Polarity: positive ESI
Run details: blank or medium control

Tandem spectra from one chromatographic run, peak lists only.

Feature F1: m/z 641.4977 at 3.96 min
m=114.9174 h=177, m=143.0271 h=204, m=162.0199 h=224, m=179.0000 h=170, m=201.0177 h=204, m=217.9421 h=156, m=241.0700 h=129, m=264.9836 h=279, m=275.0385 h=238, m=333.0709 h=122, m=336.9148 h=136, m=371.9669 h=122, m=401.0937 h=129, m=416.0067 h=143, m=420.9539 h=150, m=453.9169 h=136, m=453.9891 h=122, m=456.0158 h=170, m=466.1534 h=217, m=475.9846 h=150, m=517.9887 h=136, m=578.7551 h=190, m=596.9772 h=190, m=602.0172 h=999, m=611.9200 h=136, m=622.0075 h=177, m=639.9119 h=170, m=641.5057 h=177.

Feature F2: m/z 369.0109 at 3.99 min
m=118.9824 h=368, m=158.0124 h=394, m=190.2097 h=434, m=197.0030 h=302, m=199.0642 h=946, m=219.0183 h=329, m=231.9397 h=276, m=245.9330 h=276, m=246.9184 h=618, m=254.9275 h=421, m=266.9700 h=355, m=280.9721 h=605, m=289.1030 h=289, m=294.2408 h=315, m=297.7188 h=289, m=298.0020 h=368, m=298.9868 h=500, m=307.0935 h=329, m=323.0355 h=302, m=338.9476 h=329, m=338.9976 h=855, m=339.9949 h=421, m=342.2038 h=421, m=348.7535 h=447, m=349.0103 h=999, m=349.9956 h=394, m=358.0224 h=421, m=367.0954 h=421.

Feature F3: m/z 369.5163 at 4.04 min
m=143.0291 h=333, m=222.9759 h=333, m=229.9248 h=394, m=236.9613 h=333, m=243.9348 h=348, m=244.9986 h=333, m=251.9666 h=348, m=267.9406 h=333, m=273.1126 h=424, m=278.9935 h=545, m=279.9767 h=333, m=285.9499 h=318, m=294.9420 h=333, m=311.9479 h=439, m=320.9433 h=439, m=328.1881 h=348, m=333.4096 h=424, m=338.6607 h=560, m=347.0545 h=394, m=348.7331 h=833, m=349.0087 h=999, m=349.2433 h=726, m=350.7705 h=484, m=351.0123 h=333, m=352.0013 h=424, m=358.0108 h=530, m=359.0243 h=409, m=367.2112 h=454.

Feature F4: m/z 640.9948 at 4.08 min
m=133.0846 h=270, m=178.9362 h=216, m=218.9805 h=180, m=229.9193 h=279, m=280.8482 h=180, m=310.9543 h=243, m=313.9526 h=180, m=331.1791 h=189, m=332.8907 h=243, m=333.0591 h=189, m=341.9990 h=180, m=373.9630 h=180, m=377.1960 h=225, m=382.4148 h=252, m=392.8866 h=198, m=494.8445 h=216, m=508.9126 h=207, m=514.4631 h=207, m=540.0129 h=198, m=553.2807 h=279, m=553.9013 h=216, m=566.4692 h=261, m=583.0299 h=207, m=602.0223 h=999, m=614.9944 h=198, m=617.9766 h=261, m=622.0370 h=396, m=623.0392 h=189.

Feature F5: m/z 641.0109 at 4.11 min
m=181.0800 h=268, m=194.9474 h=268, m=196.9259 h=309, m=209.0343 h=196, m=209.9651 h=237, m=213.0028 h=227, m=232.8539 h=227, m=245.9275 h=319, m=266.9869 h=299, m=280.0101 h=340, m=289.9222 h=227, m=291.0576 h=278, m=337.0378 h=206, m=338.9476 h=206, m=381.1889 h=227, m=392.9444 h=257, m=431.3776 h=278, m=431.7394 h=288, m=431.8861 h=278, m=439.4511 h=268, m=447.0059 h=206, m=506.3820 h=227, m=536.2065 h=257, m=555.0532 h=227, m=568.7703 h=216, m=602.0192 h=999, m=602.0737 h=227, m=602.9120 h=216.

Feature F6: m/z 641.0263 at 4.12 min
m=99.9852 h=600, m=206.9664 h=624, m=213.9833 h=924, m=252.9309 h=650, m=259.0224 h=600, m=313.0192 h=524, m=320.0698 h=549, m=323.8663 h=699, m=351.9222 h=999, m=353.9614 h=500, m=360.9351 h=500, m=360.9861 h=500, m=390.8324 h=574, m=419.8539 h=524, m=451.9362 h=524, m=489.0406 h=549, m=520.0338 h=650, m=520.8346 h=500, m=534.9460 h=549, m=541.8940 h=824, m=542.0013 h=674, m=542.4974 h=524, m=546.2475 h=524, m=579.9669 h=799, m=582.0203 h=574, m=589.0005 h=500, m=602.0168 h=699, m=621.0234 h=574.

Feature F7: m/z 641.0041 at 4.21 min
m=192.9650 h=148, m=227.1322 h=240, m=289.9996 h=142, m=311.0381 h=191, m=311.9367 h=136, m=353.9504 h=130, m=375.9427 h=136, m=391.6646 h=123, m=395.9724 h=160, m=438.2941 h=179, m=443.0089 h=204, m=454.9983 h=111, m=482.9436 h=111, m=506.9271 h=105, m=519.0024 h=130, m=520.5811 h=185, m=528.8303 h=160, m=534.9562 h=111, m=557.9256 h=123, m=562.0192 h=142, m=588.9593 h=123, m=593.0223 h=216, m=602.0124 h=265, m=612.8499 h=117, m=622.0224 h=123, m=634.7587 h=142, m=638.9793 h=123, m=640.9967 h=999.

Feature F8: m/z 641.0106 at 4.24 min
m=150.8930 h=185, m=182.9781 h=203, m=221.0373 h=240, m=243.0137 h=213, m=245.9545 h=268, m=267.9468 h=305, m=294.1769 h=240, m=299.1528 h=203, m=330.9175 h=296, m=333.9678 h=240, m=335.9530 h=203, m=382.2930 h=370, m=384.8637 h=222, m=392.0344 h=213, m=396.9146 h=250, m=419.9298 h=203, m=423.9535 h=259, m=451.4059 h=305, m=453.9975 h=194, m=455.4659 h=213, m=459.1072 h=213, m=472.8837 h=361, m=490.3714 h=194, m=499.0806 h=185, m=557.9500 h=203, m=564.6688 h=259, m=602.0250 h=999, m=622.0463 h=240.

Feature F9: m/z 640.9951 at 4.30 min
m=125.9946 h=223, m=247.9496 h=231, m=259.0544 h=206, m=261.1021 h=206, m=288.9333 h=182, m=319.9051 h=165, m=327.9549 h=215, m=328.9615 h=289, m=330.9379 h=396, m=346.9268 h=198, m=349.3107 h=206, m=371.9573 h=173, m=399.9338 h=182, m=404.9386 h=157, m=408.9769 h=173, m=433.0096 h=182, m=455.0986 h=231, m=459.0751 h=223, m=510.9955 h=165, m=538.0165 h=165, m=561.9766 h=182, m=562.8975 h=223, m=566.9377 h=223, m=585.9476 h=173, m=599.0412 h=157, m=602.0277 h=999, m=622.0361 h=173, m=631.0075 h=215.

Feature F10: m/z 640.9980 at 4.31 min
m=167.1265 h=220, m=209.0325 h=220, m=248.9171 h=162, m=335.9389 h=191, m=346.0121 h=184, m=372.8312 h=140, m=378.9857 h=272, m=410.0305 h=140, m=433.9915 h=176, m=436.9988 h=198, m=458.9230 h=154, m=479.9863 h=147, m=498.9147 h=191, m=540.0120 h=184, m=541.9950 h=162, m=542.9598 h=162, m=553.4143 h=220, m=585.2554 h=169, m=587.4188 h=191, m=595.0515 h=147, m=597.0671 h=206, m=598.5980 h=147, m=602.0236 h=514, m=603.0216 h=206, m=615.0023 h=154, m=616.9549 h=220, m=622.0283 h=206, m=640.9985 h=999.

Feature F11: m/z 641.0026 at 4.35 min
m=142.0929 h=120, m=159.0316 h=150, m=186.9889 h=94, m=226.9700 h=103, m=276.9076 h=69, m=312.9677 h=111, m=416.0100 h=94, m=416.7736 h=129, m=471.8404 h=81, m=479.0287 h=94, m=499.1800 h=81, m=506.4086 h=81, m=506.8622 h=90, m=517.1567 h=69, m=549.9725 h=124, m=558.0139 h=99, m=561.0559 h=73, m=565.9903 h=150, m=566.9757 h=116, m=568.4252 h=99, m=570.8186 h=81, m=597.0260 h=69, m=602.0067 h=99, m=602.0447 h=103, m=619.9829 h=107, m=623.0110 h=86, m=626.0582 h=77, m=640.9995 h=999.

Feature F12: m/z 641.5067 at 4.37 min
m=98.9692 h=476, m=160.9885 h=618, m=242.9272 h=642, m=246.9851 h=999, m=249.9288 h=808, m=300.9658 h=690, m=338.9856 h=642, m=350.7910 h=452, m=414.9566 h=523, m=454.9351 h=547, m=456.9720 h=476, m=503.0202 h=523, m=509.1139 h=713, m=513.9246 h=571, m=541.9620 h=476, m=542.5807 h=618, m=554.4628 h=642, m=557.0867 h=476, m=561.6832 h=500, m=566.6353 h=642, m=569.0261 h=476, m=594.0418 h=476, m=594.9573 h=571, m=601.9523 h=547, m=602.0182 h=808, m=603.0222 h=500, m=603.0927 h=500, m=613.6263 h=523.

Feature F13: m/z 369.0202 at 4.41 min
m=100.9702 h=490, m=174.9427 h=588, m=183.9545 h=431, m=212.9142 h=803, m=231.9069 h=509, m=243.9422 h=588, m=246.9203 h=431, m=247.9428 h=588, m=254.9262 h=490, m=258.9388 h=450, m=271.9333 h=588, m=281.0076 h=529, m=307.0063 h=666, m=307.1035 h=588, m=310.0580 h=999, m=315.0411 h=450, m=319.9884 h=627, m=324.9065 h=548, m=335.2465 h=431, m=338.9974 h=705, m=339.2257 h=705, m=345.1341 h=470, m=347.0165 h=666, m=349.0066 h=548, m=350.0063 h=450, m=355.6528 h=568.

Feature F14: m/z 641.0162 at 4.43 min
m=154.9321 h=271, m=224.9510 h=579, m=228.0642 h=271, m=245.9366 h=296, m=248.9179 h=284, m=266.0197 h=247, m=268.9180 h=407, m=312.1680 h=259, m=391.9623 h=308, m=404.9782 h=321, m=427.0340 h=358, m=450.4202 h=271, m=471.0404 h=284, m=490.0322 h=271, m=504.9051 h=259, m=519.0177 h=358, m=538.0634 h=407, m=544.9799 h=247, m=549.1973 h=358, m=553.0184 h=259, m=583.0225 h=296, m=591.6630 h=284, m=600.4768 h=259, m=602.0275 h=999, m=603.0230 h=530, m=611.5075 h=308, m=623.0056 h=407, m=641.0151 h=740.

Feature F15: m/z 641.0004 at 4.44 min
m=231.0233 h=101, m=245.9260 h=93, m=248.9935 h=93, m=257.0649 h=93, m=268.8529 h=85, m=273.9848 h=85, m=285.1019 h=166, m=289.9781 h=108, m=292.9368 h=93, m=308.9745 h=97, m=309.9557 h=97, m=329.7176 h=147, m=441.2566 h=93, m=463.0137 h=139, m=518.4267 h=116, m=520.0061 h=155, m=545.0715 h=105, m=550.9500 h=101, m=553.0295 h=97, m=573.0258 h=108, m=589.2902 h=93, m=602.0246 h=453, m=603.0389 h=147, m=622.0309 h=232, m=628.9258 h=101, m=637.0150 h=159, m=638.9823 h=112, m=640.9973 h=999.

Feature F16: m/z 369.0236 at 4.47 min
m=145.0271 h=457, m=183.9585 h=694, m=185.9477 h=474, m=215.1044 h=457, m=221.9872 h=491, m=225.0944 h=372, m=263.9468 h=999, m=269.9833 h=339, m=285.9172 h=423, m=286.9707 h=813, m=288.9195 h=372, m=292.9308 h=474, m=298.9869 h=356, m=307.0097 h=491, m=307.0805 h=372, m=309.1002 h=457, m=322.9703 h=356, m=328.7242 h=390, m=328.9883 h=423, m=331.9362 h=525, m=343.7940 h=508, m=348.0046 h=542, m=348.1875 h=372, m=348.7397 h=423, m=349.0018 h=423, m=349.1057 h=339, m=360.0474 h=339.

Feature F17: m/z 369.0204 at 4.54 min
m=120.9829 h=532, m=150.0079 h=370, m=163.9944 h=354, m=201.9737 h=354, m=203.9625 h=548, m=217.9482 h=532, m=243.9411 h=564, m=247.9301 h=677, m=269.9412 h=322, m=271.3376 h=500, m=278.9412 h=322, m=297.9884 h=548, m=307.9863 h=370, m=316.0949 h=370, m=316.9413 h=370, m=318.0019 h=532, m=327.7708 h=403, m=338.0064 h=403, m=338.9398 h=354, m=339.2105 h=354, m=339.7504 h=580, m=342.1140 h=419, m=348.7392 h=709, m=349.0016 h=999, m=351.0060 h=387, m=353.2826 h=500, m=358.0156 h=354, m=367.1707 h=354.

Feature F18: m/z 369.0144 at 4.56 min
m=100.9915 h=617, m=120.9780 h=595, m=138.9931 h=553, m=167.9750 h=701, m=193.0240 h=617, m=214.9184 h=531, m=228.8760 h=723, m=229.9244 h=680, m=246.9209 h=553, m=265.9412 h=680, m=269.9381 h=617, m=277.6928 h=659, m=287.0691 h=468, m=288.7397 h=510, m=288.9926 h=850, m=294.9537 h=425, m=306.9989 h=446, m=328.0070 h=489, m=337.9776 h=680, m=339.0087 h=914, m=348.6829 h=617, m=348.7579 h=744, m=349.0054 h=999, m=349.9507 h=638, m=350.0997 h=617, m=358.0149 h=659, m=360.0018 h=574, m=367.1946 h=531.

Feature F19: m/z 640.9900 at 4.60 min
m=118.0010 h=431, m=195.9800 h=568, m=202.9327 h=431, m=208.9643 h=454, m=234.9615 h=431, m=256.9730 h=681, m=267.9420 h=613, m=281.0069 h=500, m=284.9358 h=545, m=309.0078 h=500, m=322.8625 h=431, m=368.3178 h=568, m=378.9357 h=522, m=445.0572 h=431, m=454.9688 h=500, m=460.0148 h=500, m=484.9933 h=500, m=493.9153 h=772, m=499.8917 h=568, m=507.8687 h=477, m=509.0331 h=500, m=518.0429 h=522, m=575.9530 h=568, m=595.9805 h=431, m=598.0230 h=704, m=602.0196 h=999, m=617.0503 h=500, m=618.9392 h=477.

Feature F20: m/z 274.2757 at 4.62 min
m=106.0863 h=24, m=107.0712 h=28, m=130.9990 h=17, m=213.0849 h=27, m=230.2456 h=22, m=255.1603 h=19, m=256.2614 h=107, m=257.2644 h=16, m=274.2744 h=999.

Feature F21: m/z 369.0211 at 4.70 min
m=123.0434 h=441, m=165.9990 h=646, m=186.9639 h=749, m=213.0458 h=353, m=217.0243 h=397, m=229.9272 h=367, m=247.9351 h=470, m=267.1218 h=367, m=269.9357 h=500, m=309.1637 h=397, m=313.9873 h=397, m=314.0067 h=441, m=321.1206 h=852, m=325.0501 h=397, m=331.7438 h=514, m=337.0421 h=455, m=338.9996 h=382, m=339.2387 h=529, m=339.7325 h=646, m=343.9354 h=426, m=346.0205 h=999, m=346.3350 h=500, m=347.9162 h=367, m=348.7417 h=367, m=349.0056 h=867, m=351.0417 h=470, m=353.1576 h=617, m=360.0126 h=500.

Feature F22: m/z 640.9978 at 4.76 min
m=99.9963 h=178, m=155.0184 h=143, m=210.9831 h=164, m=224.9388 h=164, m=238.0145 h=136, m=263.0772 h=136, m=265.1105 h=171, m=282.9254 h=143, m=317.9048 h=193, m=337.2275 h=243, m=339.0404 h=143, m=345.0588 h=136, m=371.0211 h=121, m=384.7925 h=164, m=406.8834 h=128, m=437.1273 h=157, m=540.9289 h=207, m=552.0786 h=128, m=558.9844 h=136, m=562.0317 h=321, m=583.0184 h=121, m=587.0627 h=243, m=602.0220 h=999, m=603.0287 h=307, m=606.2767 h=121, m=609.3271 h=121, m=629.7927 h=150, m=640.9998 h=792.

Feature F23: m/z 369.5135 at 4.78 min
m=123.0450 h=333, m=168.0194 h=379, m=193.0138 h=333, m=228.9102 h=545, m=247.9265 h=636, m=249.9946 h=333, m=252.9386 h=409, m=278.9387 h=409, m=288.9918 h=348, m=298.2000 h=439, m=309.0016 h=333, m=313.9443 h=469, m=328.9999 h=394, m=331.1034 h=454, m=337.9960 h=333, m=338.9499 h=620, m=339.7480 h=333, m=348.9985 h=999, m=349.2061 h=348, m=350.0103 h=605, m=359.0932 h=379, m=360.0124 h=348, m=364.9361 h=439, m=367.2112 h=333.

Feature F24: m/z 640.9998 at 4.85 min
m=170.8921 h=532, m=177.0114 h=370, m=219.0166 h=354, m=243.9467 h=258, m=248.9964 h=580, m=278.9928 h=322, m=311.9317 h=290, m=329.0109 h=274, m=464.8713 h=403, m=469.9027 h=467, m=494.7998 h=258, m=533.8238 h=387, m=539.9836 h=290, m=549.5754 h=467, m=578.0591 h=354, m=593.0461 h=274, m=607.4856 h=387, m=611.2143 h=258, m=621.3311 h=306, m=641.0087 h=999.

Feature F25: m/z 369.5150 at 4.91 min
m=99.9837 h=581, m=111.1193 h=454, m=194.9247 h=454, m=218.0067 h=454, m=229.9135 h=599, m=231.9416 h=472, m=246.9193 h=472, m=247.9354 h=799, m=249.0810 h=527, m=278.7017 h=599, m=291.9558 h=400, m=297.9933 h=400, m=304.1863 h=690, m=307.9924 h=400, m=308.7592 h=454, m=330.0378 h=490, m=334.9501 h=545, m=338.9884 h=418, m=349.0038 h=999, m=358.0135 h=509, m=367.2353 h=672.

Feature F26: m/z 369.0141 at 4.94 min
m=144.9908 h=364, m=167.9449 h=494, m=206.9539 h=270, m=229.9250 h=423, m=266.7111 h=294, m=268.9548 h=423, m=269.9804 h=294, m=300.9767 h=317, m=304.9523 h=270, m=310.9297 h=564, m=311.9538 h=259, m=313.0208 h=388, m=318.3947 h=270, m=318.7408 h=341, m=325.9464 h=400, m=328.4083 h=317, m=332.7928 h=376, m=338.7558 h=329, m=338.9888 h=670, m=347.0204 h=317, m=347.9996 h=341, m=348.7192 h=623, m=349.0044 h=999, m=349.9639 h=294, m=349.9980 h=329, m=360.0058 h=540, m=367.4385 h=259.

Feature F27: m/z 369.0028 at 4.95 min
m=120.9611 h=466, m=153.0054 h=511, m=171.0328 h=444, m=173.9508 h=599, m=183.0928 h=444, m=186.9633 h=511, m=195.1235 h=688, m=243.1443 h=466, m=247.9435 h=555, m=251.0824 h=621, m=264.0511 h=577, m=267.1857 h=533, m=269.9361 h=533, m=275.0154 h=533, m=288.9221 h=555, m=296.9460 h=488, m=320.0418 h=666, m=329.0002 h=755, m=338.9429 h=577, m=344.9933 h=621, m=348.0038 h=488, m=348.7083 h=821, m=349.0030 h=977, m=349.1335 h=733, m=349.9476 h=488, m=350.0076 h=555, m=360.0063 h=999, m=365.0118 h=466.

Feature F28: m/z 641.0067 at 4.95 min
m=187.0330 h=573, m=187.9358 h=280, m=210.9216 h=195, m=234.9537 h=378, m=239.8927 h=231, m=262.9619 h=439, m=266.9994 h=244, m=334.8936 h=244, m=356.9586 h=280, m=371.2187 h=231, m=400.9552 h=244, m=440.9215 h=341, m=470.8722 h=207, m=481.0850 h=231, m=497.9994 h=195, m=514.8604 h=317, m=520.1223 h=268, m=524.7429 h=244, m=538.0193 h=366, m=573.5516 h=292, m=580.7867 h=268, m=583.0549 h=268, m=602.0102 h=439, m=603.0148 h=378, m=620.9719 h=268, m=627.0441 h=195, m=641.0012 h=999.

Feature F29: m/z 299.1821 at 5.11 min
m=112.0987 h=81, m=193.1787 h=81, m=214.8726 h=81, m=223.0183 h=97, m=241.1084 h=84, m=244.0498 h=116, m=253.1784 h=74, m=265.1298 h=58, m=275.0420 h=74, m=282.1856 h=93, m=299.1837 h=999.

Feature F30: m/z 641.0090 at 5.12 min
m=189.0154 h=379, m=229.9679 h=318, m=234.9961 h=424, m=270.9632 h=242, m=283.9760 h=379, m=298.9644 h=484, m=323.8700 h=590, m=331.9839 h=666, m=372.0324 h=500, m=412.8257 h=439, m=442.4743 h=379, m=463.0729 h=348, m=476.0335 h=424, m=488.0789 h=272, m=494.9387 h=272, m=498.0057 h=257, m=525.0023 h=348, m=539.1338 h=333, m=545.0312 h=333, m=576.5483 h=318, m=579.0336 h=333, m=589.9657 h=318, m=616.0103 h=272, m=621.9980 h=288, m=640.9997 h=999.

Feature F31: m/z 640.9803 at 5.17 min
m=119.9912 h=265, m=184.0746 h=347, m=231.2110 h=255, m=258.8595 h=194, m=263.0811 h=214, m=280.1645 h=214, m=283.7765 h=204, m=303.9874 h=255, m=329.9989 h=235, m=338.9529 h=163, m=350.9428 h=173, m=369.8632 h=173, m=378.8222 h=224, m=399.8753 h=265, m=414.9675 h=173, m=433.0268 h=194, m=462.5522 h=224, m=473.3896 h=235, m=501.0113 h=204, m=530.8354 h=224, m=534.7822 h=163, m=545.9181 h=224, m=556.4185 h=224, m=602.0272 h=999, m=612.0854 h=224, m=622.4915 h=336, m=623.0129 h=265, m=639.4115 h=245.

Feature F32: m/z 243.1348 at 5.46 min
m=83.0171 h=82, m=84.9605 h=115, m=120.9952 h=53, m=158.0242 h=92, m=179.1449 h=72, m=183.0690 h=92, m=186.9198 h=72, m=191.0235 h=72, m=194.0020 h=79, m=219.0098 h=82, m=233.0334 h=76, m=243.1353 h=999.

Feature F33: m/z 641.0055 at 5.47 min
m=134.9646 h=147, m=163.0115 h=139, m=177.0145 h=164, m=240.9927 h=147, m=263.0659 h=172, m=287.0328 h=205, m=290.9933 h=139, m=294.8762 h=164, m=338.9134 h=221, m=355.8338 h=164, m=359.0569 h=131, m=359.9414 h=197, m=375.9292 h=180, m=389.0827 h=156, m=406.3946 h=279, m=453.3324 h=131, m=517.2209 h=164, m=518.0019 h=156, m=542.7986 h=139, m=579.0402 h=139, m=601.9986 h=172, m=602.0496 h=172, m=602.8068 h=295, m=606.8953 h=180, m=607.0996 h=156, m=622.0219 h=279, m=639.3303 h=131, m=641.0112 h=999.

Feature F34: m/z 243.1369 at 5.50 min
m=84.9584 h=68, m=150.9749 h=50, m=195.9256 h=50, m=199.9877 h=66, m=200.9468 h=55, m=202.9563 h=66, m=203.0385 h=45, m=205.9531 h=53, m=211.9133 h=58, m=219.9979 h=63, m=220.0820 h=119, m=230.0893 h=50, m=237.0216 h=81, m=243.1375 h=999.

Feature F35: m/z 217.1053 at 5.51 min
m=92.8991 h=83, m=136.0803 h=60, m=136.8926 h=57, m=163.0682 h=83, m=184.1757 h=86, m=193.0234 h=76, m=217.1060 h=999.

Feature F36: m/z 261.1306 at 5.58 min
m=135.0232 h=74, m=160.1025 h=77, m=203.1372 h=60, m=217.0830 h=101, m=222.0099 h=111, m=226.0237 h=90, m=231.0940 h=57, m=239.0417 h=67, m=240.0784 h=70, m=241.0487 h=67, m=259.1073 h=77, m=261.1307 h=999.

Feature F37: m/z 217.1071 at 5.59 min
m=134.8847 h=54, m=149.0716 h=54, m=151.9407 h=59, m=158.1659 h=74, m=170.9081 h=80, m=174.9537 h=65, m=174.9833 h=54, m=187.9970 h=56, m=193.0070 h=56, m=204.9979 h=62, m=217.1033 h=999.

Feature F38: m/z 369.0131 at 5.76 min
m=97.1029 h=211, m=157.0641 h=190, m=163.0323 h=233, m=169.9521 h=153, m=199.0086 h=146, m=204.1489 h=146, m=217.9162 h=204, m=230.9714 h=190, m=245.9423 h=175, m=247.9348 h=518, m=254.9258 h=153, m=263.9455 h=168, m=278.1489 h=219, m=311.2693 h=204, m=314.9984 h=197, m=318.0023 h=262, m=318.9861 h=226, m=321.1193 h=197, m=329.7281 h=153, m=337.0081 h=168, m=338.0088 h=211, m=338.7806 h=248, m=339.0045 h=277, m=348.0027 h=270, m=349.0007 h=999, m=349.9686 h=248, m=353.9605 h=233, m=369.0120 h=328.

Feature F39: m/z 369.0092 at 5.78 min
m=76.9711 h=322, m=145.9948 h=354, m=198.9635 h=290, m=204.9707 h=435, m=206.9714 h=370, m=238.9349 h=370, m=246.9146 h=370, m=247.9234 h=532, m=288.0519 h=387, m=292.9229 h=387, m=297.9903 h=419, m=299.1556 h=451, m=302.9078 h=435, m=308.9780 h=338, m=322.9161 h=322, m=323.0270 h=290, m=327.0525 h=290, m=327.9613 h=451, m=328.0030 h=338, m=334.9533 h=451, m=348.6623 h=419, m=348.6989 h=370, m=348.9993 h=999, m=351.2068 h=306, m=358.3477 h=306, m=360.0045 h=322, m=367.2689 h=370, m=369.0058 h=532.

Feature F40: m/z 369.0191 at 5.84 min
m=137.0565 h=472, m=163.0377 h=599, m=164.0073 h=309, m=177.0206 h=490, m=186.9862 h=745, m=206.9330 h=309, m=212.9445 h=690, m=245.9371 h=400, m=246.0711 h=381, m=247.9312 h=363, m=260.9573 h=490, m=275.9698 h=454, m=295.9487 h=363, m=296.9374 h=327, m=299.9182 h=418, m=307.1395 h=545, m=319.1894 h=400, m=322.9327 h=327, m=328.1631 h=309, m=329.3034 h=509, m=338.9508 h=400, m=339.0001 h=944, m=348.0110 h=527, m=349.0049 h=527, m=358.0079 h=999, m=360.0095 h=472, m=369.0211 h=363.

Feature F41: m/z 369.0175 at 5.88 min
m=145.0158 h=472, m=154.0151 h=327, m=155.0061 h=745, m=194.9724 h=999, m=213.8992 h=418, m=214.8962 h=490, m=247.9335 h=636, m=248.9425 h=345, m=249.9108 h=490, m=291.0027 h=581, m=294.9525 h=418, m=321.1212 h=726, m=321.9970 h=618, m=328.7539 h=763, m=332.9011 h=363, m=332.9499 h=381, m=338.9941 h=654, m=339.7333 h=690, m=346.9992 h=454, m=348.7069 h=363, m=348.8785 h=327, m=349.0054 h=818, m=358.0059 h=363, m=367.2040 h=944, m=367.2905 h=454.

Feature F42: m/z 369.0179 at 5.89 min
m=86.0388 h=478, m=183.9678 h=608, m=184.9453 h=456, m=185.9468 h=369, m=191.9647 h=803, m=201.0071 h=521, m=228.9009 h=434, m=238.9024 h=434, m=243.9348 h=543, m=275.9720 h=869, m=280.0033 h=434, m=284.9587 h=434, m=289.1855 h=478, m=290.9224 h=782, m=309.9091 h=543, m=319.2556 h=478, m=328.9947 h=673, m=329.9907 h=543, m=330.1586 h=847, m=347.1421 h=413, m=347.9843 h=478, m=351.2148 h=695, m=353.8034 h=608, m=355.9038 h=543, m=358.0066 h=956, m=360.0056 h=999, m=367.0990 h=652, m=367.2028 h=782.

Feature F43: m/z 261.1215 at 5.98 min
m=178.8959 h=769, m=185.1177 h=999, m=210.9182 h=845, m=226.9526 h=615, m=254.9957 h=730.

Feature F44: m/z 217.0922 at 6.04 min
m=153.0229 h=999, m=180.7913 h=897, m=201.9625 h=666.

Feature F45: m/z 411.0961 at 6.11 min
m=110.9750 h=58, m=117.9983 h=70, m=136.0110 h=40, m=141.0720 h=55, m=188.0130 h=78, m=268.9641 h=48, m=270.9500 h=53, m=271.0881 h=40, m=300.0820 h=63, m=308.9338 h=60, m=313.2744 h=63, m=321.9999 h=43, m=332.9849 h=43, m=340.1164 h=88, m=341.2699 h=53, m=346.0344 h=68, m=350.1934 h=40, m=357.8161 h=55, m=365.1462 h=53, m=373.9657 h=40, m=377.9646 h=88, m=389.0110 h=53, m=406.9018 h=108, m=411.0939 h=999.

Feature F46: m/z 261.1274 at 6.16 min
m=179.0518 h=71, m=248.0060 h=89, m=261.1295 h=999.

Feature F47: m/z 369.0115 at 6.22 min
m=89.0612 h=426, m=141.0096 h=373, m=203.0239 h=400, m=220.0409 h=333, m=226.8682 h=280, m=235.9585 h=266, m=248.9474 h=360, m=262.9351 h=306, m=270.9778 h=306, m=298.9395 h=306, m=304.1216 h=266, m=306.0959 h=306, m=309.9570 h=333, m=318.9997 h=426, m=326.3880 h=346, m=326.9949 h=320, m=333.9496 h=266, m=337.7709 h=466, m=344.9324 h=413, m=345.6733 h=426, m=346.1899 h=453, m=348.6904 h=413, m=349.0236 h=400, m=350.2690 h=253, m=351.9615 h=306, m=358.0016 h=453, m=359.2511 h=360, m=367.2684 h=999.

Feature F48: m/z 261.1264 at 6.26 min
m=180.9900 h=999, m=185.0091 h=838, m=238.0295 h=580, m=243.0251 h=612, m=249.0125 h=806.

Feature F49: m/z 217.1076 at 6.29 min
m=157.0540 h=103, m=189.0770 h=122, m=190.9813 h=75, m=193.0002 h=69, m=212.1064 h=106, m=213.1382 h=91, m=217.1077 h=999.

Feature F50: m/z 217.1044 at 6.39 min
m=76.9241 h=65, m=132.9548 h=60, m=133.0767 h=49, m=134.9883 h=81, m=156.9838 h=57, m=176.1131 h=46, m=193.9993 h=90, m=217.1038 h=999.

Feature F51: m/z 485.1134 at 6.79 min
m=144.0561 h=72, m=240.9913 h=69, m=261.1082 h=63, m=321.0325 h=66, m=323.1373 h=60, m=336.1999 h=78, m=342.9712 h=51, m=363.0762 h=60, m=414.0435 h=60, m=419.0539 h=81, m=420.8302 h=54, m=421.7934 h=57, m=444.9742 h=51, m=449.9825 h=57, m=466.0698 h=69, m=483.3785 h=48, m=485.1118 h=999.
